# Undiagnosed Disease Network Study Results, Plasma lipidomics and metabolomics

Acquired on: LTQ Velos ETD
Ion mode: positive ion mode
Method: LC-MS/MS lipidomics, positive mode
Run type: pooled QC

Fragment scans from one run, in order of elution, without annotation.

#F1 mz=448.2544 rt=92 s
m/z: 97.0536 | I: 12.7; m/z: 99.0164 | I: 13.2; m/z: 101.0325 | I: 5.5;
m/z: 109.0891 | I: 11.1; m/z: 111.1110 | I: 8.0; m/z: 113.0394 | I: 12.7;
m/z: 115.0124 | I: 15.6; m/z: 123.1231 | I: 17.9; m/z: 125.0623 | I: 6.8;
m/z: 137.0701 | I: 5.4; m/z: 141.0898 | I: 11.7; m/z: 155.0200 | I: 6.4;
m/z: 157.0517 | I: 13.0; m/z: 165.0577 | I: 5.1; m/z: 169.0790 | I: 25.0;
m/z: 171.1227 | I: 6.4; m/z: 187.0546 | I: 6.8; m/z: 204.1413 | I: 8.6;
m/z: 318.1461 | I: 36.5; m/z: 371.2081 | I: 10.7; m/z: 381.1667 | I: 7.5;
m/z: 385.1971 | I: 9.4; m/z: 388.0951 | I: 5.2; m/z: 397.2170 | I: 5.3;
m/z: 402.9987 | I: 6.5; m/z: 413.0772 | I: 28.3; m/z: 430.3336 | I: 32.4;
m/z: 431.1825 | I: 100.0

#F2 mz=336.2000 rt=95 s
m/z: 91.9019 | I: 34.4; m/z: 97.0644 | I: 59.3; m/z: 101.0595 | I: 35.1;
m/z: 111.0795 | I: 40.1; m/z: 123.0809 | I: 59.4; m/z: 131.0705 | I: 45.4;
m/z: 138.0927 | I: 55.5; m/z: 145.0845 | I: 30.2; m/z: 164.1063 | I: 87.9;
m/z: 181.0450 | I: 31.9; m/z: 204.1369 | I: 47.2; m/z: 218.1532 | I: 42.8;
m/z: 318.1714 | I: 52.8; m/z: 318.2087 | I: 100.0

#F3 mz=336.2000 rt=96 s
m/z: 99.0839 | I: 4.4; m/z: 101.0549 | I: 4.7; m/z: 113.0086 | I: 2.7;
m/z: 123.1182 | I: 4.2; m/z: 124.1403 | I: 2.6; m/z: 157.1080 | I: 2.5;
m/z: 159.0404 | I: 2.4; m/z: 171.1780 | I: 2.5; m/z: 206.2326 | I: 1.8;
m/z: 218.2737 | I: 1.8; m/z: 219.2451 | I: 1.9; m/z: 220.7765 | I: 2.2;
m/z: 222.2375 | I: 3.6; m/z: 230.1314 | I: 2.0; m/z: 248.2125 | I: 4.7;
m/z: 262.1903 | I: 3.1; m/z: 273.1397 | I: 1.8; m/z: 274.2228 | I: 2.4;
m/z: 276.2124 | I: 5.1; m/z: 277.1750 | I: 1.9; m/z: 279.2542 | I: 1.9;
m/z: 290.1353 | I: 3.6; m/z: 291.2144 | I: 2.1; m/z: 294.2533 | I: 2.4;
m/z: 300.2105 | I: 4.1; m/z: 318.2214 | I: 48.9; m/z: 319.1423 | I: 18.5;
m/z: 336.1956 | I: 100.0

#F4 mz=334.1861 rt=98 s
m/z: 97.1087 | I: 31.9; m/z: 99.1299 | I: 16.3; m/z: 101.0937 | I: 22.8;
m/z: 109.0552 | I: 15.4; m/z: 111.1372 | I: 14.2; m/z: 113.1000 | I: 30.7;
m/z: 123.1460 | I: 13.0; m/z: 125.0872 | I: 15.2; m/z: 131.0430 | I: 7.3;
m/z: 141.0650 | I: 7.1; m/z: 143.1196 | I: 7.8; m/z: 149.0447 | I: 11.0;
m/z: 157.1289 | I: 29.7; m/z: 167.1777 | I: 16.8; m/z: 169.0481 | I: 28.3;
m/z: 171.1437 | I: 26.3; m/z: 204.1833 | I: 6.6; m/z: 206.1695 | I: 5.8;
m/z: 215.1916 | I: 6.6; m/z: 256.9420 | I: 4.8; m/z: 271.2312 | I: 11.8;
m/z: 274.2846 | I: 10.8; m/z: 283.1364 | I: 5.8; m/z: 288.1965 | I: 7.6;
m/z: 298.3224 | I: 8.3; m/z: 299.2974 | I: 14.6; m/z: 316.1999 | I: 30.1;
m/z: 317.1360 | I: 100.0

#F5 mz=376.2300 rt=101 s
m/z: 97.0784 | I: 9.6; m/z: 99.0287 | I: 37.4; m/z: 101.1038 | I: 3.8;
m/z: 109.0901 | I: 4.3; m/z: 111.0020 | I: 7.7; m/z: 113.0927 | I: 11.2;
m/z: 115.0850 | I: 7.5; m/z: 123.0506 | I: 5.6; m/z: 125.1013 | I: 3.8;
m/z: 139.1656 | I: 3.2; m/z: 141.1620 | I: 4.1; m/z: 153.0764 | I: 4.3;
m/z: 157.0938 | I: 49.7; m/z: 169.1163 | I: 6.0; m/z: 246.1592 | I: 4.6;
m/z: 299.0194 | I: 5.6; m/z: 313.2187 | I: 6.3; m/z: 316.1371 | I: 5.2;
m/z: 325.2393 | I: 3.0; m/z: 331.1176 | I: 5.0; m/z: 341.0228 | I: 39.1;
m/z: 358.3141 | I: 19.1; m/z: 359.1713 | I: 100.0

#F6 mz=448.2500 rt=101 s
m/z: 97.0731 | I: 11.8; m/z: 99.0252 | I: 16.2; m/z: 101.0733 | I: 9.4;
m/z: 109.1170 | I: 14.2; m/z: 111.1285 | I: 13.2; m/z: 112.9984 | I: 17.0;
m/z: 115.0370 | I: 16.4; m/z: 123.1054 | I: 13.5; m/z: 125.0237 | I: 6.4;
m/z: 127.1013 | I: 5.2; m/z: 141.1343 | I: 8.6; m/z: 143.0718 | I: 5.6;
m/z: 153.1194 | I: 6.3; m/z: 155.1846 | I: 6.5; m/z: 157.0794 | I: 13.8;
m/z: 169.1459 | I: 22.0; m/z: 187.1089 | I: 8.5; m/z: 204.1986 | I: 12.0;
m/z: 225.2024 | I: 6.6; m/z: 301.1454 | I: 8.7; m/z: 318.2080 | I: 31.4;
m/z: 371.2579 | I: 11.5; m/z: 385.3554 | I: 7.6; m/z: 397.2845 | I: 5.6;
m/z: 403.1985 | I: 6.6; m/z: 413.2458 | I: 20.4; m/z: 430.4193 | I: 32.6;
m/z: 431.2336 | I: 100.0

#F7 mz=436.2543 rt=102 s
m/z: 95.1126 | I: 8.5; m/z: 97.0611 | I: 22.3; m/z: 99.0475 | I: 45.5;
m/z: 101.0509 | I: 15.2; m/z: 109.0475 | I: 11.0; m/z: 111.0150 | I: 10.7;
m/z: 113.0152 | I: 24.5; m/z: 115.0626 | I: 15.0; m/z: 123.0558 | I: 24.6;
m/z: 125.0767 | I: 13.6; m/z: 137.1469 | I: 12.0; m/z: 141.1012 | I: 20.6;
m/z: 153.1138 | I: 8.2; m/z: 157.0992 | I: 48.6; m/z: 251.2126 | I: 11.8;
m/z: 306.1679 | I: 22.1; m/z: 373.4224 | I: 11.5; m/z: 376.2263 | I: 17.4;
m/z: 377.2732 | I: 9.6; m/z: 385.1931 | I: 11.8; m/z: 390.2152 | I: 12.9;
m/z: 391.3443 | I: 16.9; m/z: 400.0575 | I: 12.4; m/z: 401.2821 | I: 36.2;
m/z: 417.4835 | I: 22.1; m/z: 418.2873 | I: 97.4; m/z: 419.1896 | I: 100.0;
m/z: 428.0967 | I: 9.9

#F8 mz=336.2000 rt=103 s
m/z: 97.0648 | I: 75.4; m/z: 99.0428 | I: 57.6; m/z: 105.1292 | I: 42.7;
m/z: 131.0700 | I: 79.1; m/z: 138.0926 | I: 77.1; m/z: 145.8492 | I: 41.7;
m/z: 164.1059 | I: 43.8; m/z: 204.1369 | I: 50.7; m/z: 217.8728 | I: 38.2;
m/z: 237.0028 | I: 42.6; m/z: 243.9043 | I: 49.3; m/z: 276.0832 | I: 43.4;
m/z: 318.1723 | I: 54.9; m/z: 318.2088 | I: 100.0; m/z: 318.2430 | I: 76.6

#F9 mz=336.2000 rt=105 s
m/z: 95.1291 | I: 8.5; m/z: 101.0562 | I: 8.2; m/z: 113.0542 | I: 4.7;
m/z: 115.0686 | I: 10.1; m/z: 123.0337 | I: 10.3; m/z: 131.1188 | I: 3.7;
m/z: 157.1799 | I: 4.4; m/z: 169.0917 | I: 6.6; m/z: 179.1506 | I: 4.7;
m/z: 180.1945 | I: 3.5; m/z: 181.2144 | I: 4.7; m/z: 189.1950 | I: 4.4;
m/z: 191.9831 | I: 3.9; m/z: 206.1905 | I: 4.5; m/z: 208.2496 | I: 4.0;
m/z: 222.2369 | I: 5.9; m/z: 248.2346 | I: 10.6; m/z: 273.1738 | I: 4.9;
m/z: 276.2067 | I: 11.6; m/z: 278.1841 | I: 8.4; m/z: 285.2543 | I: 5.3;
m/z: 290.2520 | I: 8.4; m/z: 291.2822 | I: 3.9; m/z: 292.2943 | I: 3.7;
m/z: 300.3360 | I: 12.2; m/z: 301.1590 | I: 12.0; m/z: 318.2164 | I: 100.0;
m/z: 319.1382 | I: 40.4

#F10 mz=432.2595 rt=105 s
m/z: 111.1308 | I: 4.1; m/z: 113.0967 | I: 5.3; m/z: 123.1648 | I: 6.8;
m/z: 125.1432 | I: 4.2; m/z: 171.1340 | I: 5.3; m/z: 261.1531 | I: 5.4;
m/z: 303.2701 | I: 6.8; m/z: 319.1326 | I: 7.6; m/z: 320.8105 | I: 11.9;
m/z: 323.0120 | I: 5.0; m/z: 329.2539 | I: 6.0; m/z: 333.3226 | I: 4.7;
m/z: 345.2880 | I: 5.3; m/z: 369.3427 | I: 3.7; m/z: 370.3297 | I: 5.5;
m/z: 371.2962 | I: 4.5; m/z: 373.2501 | I: 8.7; m/z: 375.3259 | I: 7.3;
m/z: 387.3126 | I: 15.5; m/z: 389.2447 | I: 4.8; m/z: 391.4484 | I: 4.7;
m/z: 396.7368 | I: 3.8; m/z: 397.4379 | I: 9.8; m/z: 398.3635 | I: 6.2;
m/z: 414.5051 | I: 3.9; m/z: 415.3076 | I: 72.4; m/z: 416.2609 | I: 100.0;
m/z: 416.9341 | I: 4.8

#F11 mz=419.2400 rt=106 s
m/z: 113.1298 | I: 3.8; m/z: 127.1545 | I: 4.9; m/z: 195.1550 | I: 6.1;
m/z: 197.1411 | I: 4.7; m/z: 235.2661 | I: 3.7; m/z: 269.1783 | I: 3.8;
m/z: 275.0876 | I: 6.6; m/z: 289.3172 | I: 6.5; m/z: 291.1616 | I: 4.3;
m/z: 305.2286 | I: 4.2; m/z: 321.1903 | I: 5.0; m/z: 331.2542 | I: 8.5;
m/z: 343.1837 | I: 4.0; m/z: 347.0452 | I: 5.4; m/z: 355.3267 | I: 7.1;
m/z: 356.3677 | I: 5.6; m/z: 359.0949 | I: 21.9; m/z: 361.2419 | I: 6.7;
m/z: 363.2761 | I: 5.0; m/z: 373.3022 | I: 19.4; m/z: 374.3394 | I: 8.2;
m/z: 375.3679 | I: 10.0; m/z: 377.3102 | I: 6.6; m/z: 384.3505 | I: 4.5;
m/z: 391.4186 | I: 3.9; m/z: 400.4319 | I: 3.9; m/z: 401.3548 | I: 100.0;
m/z: 402.2316 | I: 44.9

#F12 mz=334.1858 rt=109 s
m/z: 97.1209 | I: 25.4; m/z: 99.0966 | I: 28.0; m/z: 101.0463 | I: 41.3;
m/z: 109.0130 | I: 10.5; m/z: 111.1083 | I: 15.2; m/z: 113.1507 | I: 37.0;
m/z: 123.1584 | I: 12.3; m/z: 131.1021 | I: 9.6; m/z: 141.1580 | I: 11.6;
m/z: 149.0057 | I: 17.9; m/z: 155.0388 | I: 7.4; m/z: 157.1978 | I: 7.6;
m/z: 167.1562 | I: 7.4; m/z: 169.1881 | I: 23.3; m/z: 171.0778 | I: 31.1;
m/z: 187.0914 | I: 13.3; m/z: 199.0502 | I: 6.2; m/z: 203.1540 | I: 7.1;
m/z: 215.1720 | I: 7.1; m/z: 222.2175 | I: 9.2; m/z: 243.2176 | I: 9.3;
m/z: 257.2584 | I: 5.3; m/z: 271.2094 | I: 6.8; m/z: 289.1531 | I: 6.1;
m/z: 298.9136 | I: 28.4; m/z: 306.2324 | I: 5.0; m/z: 316.2758 | I: 41.7;
m/z: 317.2872 | I: 100.0
